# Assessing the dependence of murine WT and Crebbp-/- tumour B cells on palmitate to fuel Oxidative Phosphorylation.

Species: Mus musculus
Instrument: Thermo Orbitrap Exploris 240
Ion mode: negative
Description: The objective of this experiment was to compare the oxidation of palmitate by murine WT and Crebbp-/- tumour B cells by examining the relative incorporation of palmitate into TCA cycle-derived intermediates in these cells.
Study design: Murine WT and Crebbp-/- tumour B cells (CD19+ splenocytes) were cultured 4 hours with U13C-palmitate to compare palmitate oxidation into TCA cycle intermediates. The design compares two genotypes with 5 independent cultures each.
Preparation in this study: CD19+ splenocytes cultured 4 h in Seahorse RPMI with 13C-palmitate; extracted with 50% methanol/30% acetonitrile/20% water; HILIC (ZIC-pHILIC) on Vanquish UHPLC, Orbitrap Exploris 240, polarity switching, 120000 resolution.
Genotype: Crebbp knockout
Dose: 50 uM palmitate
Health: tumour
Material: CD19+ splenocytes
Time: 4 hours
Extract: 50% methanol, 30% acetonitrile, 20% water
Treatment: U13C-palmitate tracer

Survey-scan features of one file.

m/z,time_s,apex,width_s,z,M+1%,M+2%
194.906,754,3.4e6,3,-,-,-
173.104,755,2.9e6,11,1,7,-
94.981,755,2.4e6,19,-,-,-
194.906,761,1.4e6,8,-,-,-
166.054,765,1.6e6,12,-,-,-
166.054,769,1.7e6,8,-,-,-
94.981,776,2.3e6,19,-,-,-
163.062,780,9.0e5,27,-,-,-
116.929,785,1.7e6,4,-,-,-
195.906,790,8.2e5,4,1,9,-
166.054,792,1.7e6,14,-,-,-
94.981,800,2.3e6,16,-,-,-
166.054,803,1.7e6,5,-,-,-
194.906,811,1.5e6,9,-,-,-
116.929,811,8.3e5,16,-,-,-
166.054,819,1.7e6,23,-,-,-
194.906,823,1.6e6,13,-,-,-
94.981,826,2.2e6,8,-,-,-
163.062,828,8.3e5,11,-,-,-
166.054,831,1.7e6,15,-,-,-
94.981,833,2.2e6,15,1,1,-
194.906,835,2.6e6,3,-,-,-
166.054,846,1.6e6,34,-,-,-
94.981,847,2.3e6,15,-,-,-
163.062,851,8.4e5,19,-,-,-
94.981,862,2.1e6,23,-,-,-
194.906,865,3.3e6,4,-,-,-
163.062,865,8.4e5,6,-,-,-
116.929,868,1.8e6,4,-,-,-
163.062,876,8.2e5,9,-,-,-
94.981,879,2.0e6,5,-,-,-
94.981,880,2.1e6,5,-,-,-
166.054,880,1.4e6,22,-,-,-
194.906,882,1.1e6,4,-,-,-
116.929,882,9.9e5,4,-,-,-
94.981,884,2.0e6,8,-,-,-
163.062,891,8.3e5,16,-,-,-
94.981,892,1.9e6,31,-,-,-
100.986,894,2.0e6,5,-,-,-
228.932,895,3.2e6,7,-,-,-
122.968,895,2.0e6,5,-,-,-
188.939,895,1.2e6,6,-,-,-
144.975,895,7.9e5,5,-,-,-
184.968,896,8.2e5,4,-,-,-
140.978,897,1.2e6,4,-,-,-
163.062,898,1.0e6,6,-,-,-
80.965,898,8.5e5,111,-,-,-
116.929,899,2.1e6,4,-,-,-
184.968,900,5.8e6,4,-,-,-
122.967,902,1.7e7,5,-,-,-
144.975,903,3.4e6,6,-,-,-
80.012,904,2.9e6,6,-,-,-
176.976,906,8.9e5,5,-,-,-
310.935,906,8.5e5,13,-,-,-
184.968,907,1.6e7,7,1,3,2
80.012,907,3.5e6,4,-,-,-
738.756,907,3.0e6,12,-,-,-
246.942,907,1.1e6,13,-,-,-
270.942,907,9.7e5,13,-,-,-
442.865,907,9.0e5,12,-,-,-
100.986,908,2.4e7,10,1,1,1
877.708,908,1.0e6,11,-,-,-
202.079,909,6.9e6,15,1,14,-
144.975,909,6.9e6,11,1,3,-
665.779,909,6.1e6,11,1,9,-
202.953,909,3.3e6,14,-,-,-
789.404,909,9.1e5,14,-,-,-
719.263,909,8.2e5,10,2,78,-
560.316,909,8.2e5,10,2,57,-
228.932,910,1.2e8,15,1,2,1
400.868,910,9.5e7,11,1,5,2
162.960,910,7.9e7,15,1,1,1
334.896,910,7.7e7,13,1,3,2
294.904,910,6.0e7,13,1,3,1
188.939,910,3.9e7,16,-,-,-
122.968,910,3.7e7,5,1,1,1
347.886,910,3.3e7,11,1,5,-
367.882,910,3.3e7,11,1,6,-
268.924,910,3.0e7,13,1,3,2
440.860,910,3.0e7,13,-,-,-
612.796,910,2.1e7,11,1,7,3
312.914,910,2.1e7,13,1,4,3
506.832,910,2.0e7,13,1,7,4
140.978,910,1.6e7,11,1,2,1
206.950,910,1.4e7,16,-,-,-
166.957,910,1.4e7,17,1,2,1
824.725,910,1.4e7,11,1,10,5
546.825,910,1.1e7,11,1,7,-
718.761,910,6.9e6,11,1,9,-
559.814,910,6.0e6,10,1,8,-
314.900,910,4.7e6,11,1,5,-
632.793,910,4.6e6,9,1,10,-
685.774,910,4.3e6,10,-,-,-
579.811,910,3.7e6,10,1,8,-
348.387,910,3.1e6,11,2,56,-
368.384,910,3.1e6,11,2,66,-
401.369,910,3.0e6,10,-,-,-
453.850,910,3.0e6,11,1,9,-
654.788,910,2.4e6,10,1,10,-
771.743,910,2.3e6,11,1,17,-
272.922,910,2.3e6,15,-,-,-
96.988,910,2.2e6,14,-,-,-
526.829,910,1.7e6,11,1,8,-
601.806,910,1.7e6,10,1,15,-
590.815,910,1.5e6,11,1,8,-
844.719,910,1.5e6,8,1,18,-
791.738,910,1.5e6,14,1,19,-
802.743,910,1.5e6,11,-,-,-
480.853,910,1.5e6,11,-,-,-
378.886,910,1.4e6,13,-,-,-
295.405,910,1.3e6,11,-,-,-
696.780,910,1.3e6,11,-,-,-
683.440,910,1.3e6,17,-,-,-
643.797,910,1.2e6,9,-,-,-
613.298,910,1.0e6,14,-,-,-
707.770,910,1.0e6,11,-,-,-
666.280,910,9.2e5,10,-,-,-
758.753,910,8.8e5,12,1,18,109
242.948,910,8.1e5,13,-,-,-
100.986,911,2.5e7,8,1,1,-
484.850,911,3.9e6,12,1,7,-
652.789,911,1.4e6,11,1,13,-
749.761,911,1.1e6,10,-,-,-
754.082,911,8.6e5,20,-,-,-
228.929,912,2.2e6,16,-,-,-
334.891,912,1.3e6,15,-,-,-
294.899,912,9.9e5,14,-,-,-
441.864,913,1.4e6,13,-,-,-
204.971,913,1.2e6,14,-,-,-
145.984,913,1.2e6,16,-,-,-
189.943,913,8.7e5,16,-,-,-
122.968,916,3.6e7,12,-,-,-
96.988,916,1.4e6,6,-,-,-
100.986,917,1.6e7,6,-,-,-
100.986,920,1.3e7,6,-,-,-
80.965,921,8.1e5,16,-,-,-
122.968,922,1.1e7,4,-,-,-
408.855,923,9.7e5,6,1,8,-
416.842,925,1.8e6,7,1,4,5
310.878,925,1.7e6,9,1,4,7
350.870,925,1.4e6,7,1,4,6
244.906,926,2.7e6,9,1,2,8
182.931,926,1.2e6,5,-,-,-
139.976,926,9.5e5,4,-,-,-
204.913,927,3.3e6,11,1,3,8
220.887,927,1.9e6,4,-,-,-
178.934,927,1.7e6,11,-,-,-
432.816,927,1.1e6,6,1,8,11
366.844,927,8.4e5,7,-,-,-
122.968,928,2.4e6,6,-,-,-
116.960,929,4.6e6,7,-,-,-
236.861,929,1.4e6,4,-,-,-
326.852,929,1.3e6,8,1,4,14
220.887,929,4.7e6,4,1,3,2
95.986,929,3.9e6,6,-,-,-
260.880,929,2.3e6,12,1,3,14
138.942,929,2.3e6,14,-,-,-
139.976,929,1.8e6,4,-,-,-
182.931,929,1.5e6,4,1,3,8
72.970,931,2.5e6,7,-,-,-
342.825,931,1.2e6,17,1,6,21
220.887,932,5.1e6,7,1,3,15
95.986,932,4.5e6,4,1,2,8
276.854,932,1.9e6,11,1,3,23
139.976,933,2.2e6,9,-,-,-
198.905,933,1.5e6,9,1,3,16
358.799,933,1.0e6,11,1,4,26
116.960,934,7.4e6,9,1,1,8
95.986,934,4.6e6,4,1,2,8
236.861,934,3.8e6,8,1,2,23
160.949,934,3.6e6,15,1,2,8
154.915,934,1.3e6,10,-,-,-
162.960,936,9.2e5,4,-,-,-
116.960,937,5.9e6,6,-,-,-
95.986,937,3.8e6,7,1,2,-
163.062,937,9.3e5,20,-,-,-
94.981,943,1.8e6,30,-,-,-
116.960,946,1.2e6,11,-,-,-
94.981,952,1.9e6,4,-,-,-
94.981,954,1.9e6,6,-,-,-
163.062,957,8.1e5,10,-,-,-
94.981,958,1.9e6,16,-,-,-
163.062,963,7.9e5,5,-,-,-
94.981,964,1.9e6,6,-,-,-
166.054,967,1.4e6,49,-,-,-
94.981,969,1.8e6,6,-,-,-
166.054,974,1.5e6,8,-,-,-
94.981,979,1.8e6,4,-,-,-
94.981,981,1.9e6,16,-,-,-
94.981,986,1.9e6,4,-,-,-
166.054,987,1.5e6,12,-,-,-
94.981,989,1.9e6,6,-,-,-
116.929,992,8.4e5,4,-,-,-
94.981,996,1.8e6,6,-,-,-
94.981,999,1.9e6,14,-,-,-
166.054,1001,1.5e6,9,-,-,-
166.054,1010,1.5e6,8,-,-,-
166.054,1015,1.6e6,5,-,-,-
94.981,1016,1.8e6,9,-,-,-
166.054,1030,1.6e6,9,-,-,-
94.981,1031,1.8e6,7,-,-,-
116.929,1037,9.3e5,4,-,-,-
94.981,1044,1.7e6,5,-,-,-
166.054,1051,1.6e6,13,-,-,-
94.981,1054,1.7e6,5,-,-,-
94.981,1068,1.8e6,4,-,-,-
94.981,1071,1.8e6,16,-,-,-
194.906,1072,1.3e6,4,-,-,-
194.906,1078,8.0e5,4,-,-,-
94.981,1084,1.7e6,9,-,-,-
166.054,1089,1.8e6,25,-,-,-
94.981,1092,1.6e6,5,-,-,-
94.981,1094,1.7e6,17,-,-,-
94.981,1107,1.7e6,20,-,-,-
94.981,1121,1.7e6,16,-,-,-
94.981,1142,2.0e6,5,-,-,-
94.981,1150,2.4e6,14,-,-,-
135.093,1153,1.3e6,10,-,-,-
163.062,1153,8.8e5,13,-,-,-
194.906,1154,2.0e6,4,-,-,-
116.929,1154,1.1e6,6,-,-,-
94.981,1155,2.3e6,5,-,-,-
135.093,1157,1.8e6,5,-,-,-
172.958,1157,1.4e6,17,-,-,-
186.104,1158,9.3e5,43,-,-,-
166.054,1160,3.0e6,79,-,-,-
163.062,1160,1.0e6,4,-,-,-
81.046,1161,1.4e6,8,-,-,-
163.062,1165,1.0e6,5,-,-,-
81.046,1170,1.9e6,9,-,-,-
94.981,1182,1.9e6,6,-,-,-
81.046,1185,2.0e6,9,-,-,-
94.981,1185,2.0e6,7,-,-,-
166.054,1190,3.1e6,4,-,-,-
81.046,1194,2.1e6,3,-,-,-
135.093,1194,2.0e6,13,-,-,-
186.104,1194,8.2e5,8,-,-,-
94.981,1198,2.0e6,4,-,-,-
135.093,1204,2.2e6,10,-,-,-
186.104,1207,9.2e5,15,-,-,-
94.981,1208,2.1e6,13,-,-,-
81.046,1209,2.5e6,6,-,-,-
135.093,1209,2.3e6,5,-,-,-
149.108,1215,8.3e5,10,-,-,-
166.054,1221,3.7e6,30,-,-,-
81.046,1221,2.5e6,5,-,-,-
135.093,1221,2.4e6,16,-,-,-
94.981,1222,2.0e6,10,-,-,-
81.046,1225,2.7e6,15,-,-,-
81.046,1227,2.6e6,5,-,-,-
166.054,1232,3.9e6,11,-,-,-
81.046,1232,2.7e6,7,-,-,-
149.108,1232,9.0e5,20,-,-,-
81.046,1234,2.6e6,5,-,-,-
94.981,1234,2.0e6,13,-,-,-
166.054,1237,3.7e6,5,-,-,-
186.104,1241,1.0e6,49,-,-,-
81.046,1243,2.6e6,8,-,-,-
135.093,1244,2.3e6,22,-,-,-
149.108,1244,8.4e5,10,-,-,-
166.054,1246,4.0e6,10,-,-,-
94.981,1246,1.9e6,15,-,-,-
81.046,1248,2.6e6,10,-,-,-
149.108,1249,8.4e5,6,-,-,-
166.054,1252,3.9e6,9,-,-,-
81.046,1254,2.5e6,4,-,-,-
81.046,1259,2.5e6,7,-,-,-
149.108,1259,8.1e5,12,-,-,-
166.054,1263,4.0e6,9,-,-,-
135.093,1263,2.2e6,9,-,-,-
81.046,1266,2.5e6,9,-,-,-
81.046,1275,2.5e6,21,-,-,-
94.981,1276,1.7e6,25,-,-,-
166.054,1279,4.2e6,16,-,-,-
94.981,1290,1.6e6,16,1,1,-
166.054,1297,4.5e6,16,-,-,-
166.054,1300,4.3e6,4,-,-,-
94.981,1304,1.5e6,4,-,-,-
166.054,1309,4.5e6,16,-,-,-
81.046,1311,2.2e6,25,-,-,-
166.054,1323,4.6e6,6,-,-,-
166.054,1327,4.5e6,5,-,-,-
166.054,1333,4.5e6,7,-,-,-
166.054,1349,5.1e6,9,-,-,-
166.054,1352,4.8e6,9,-,-,-
81.046,1358,2.1e6,11,-,-,-
166.054,1370,5.0e6,11,-,-,-
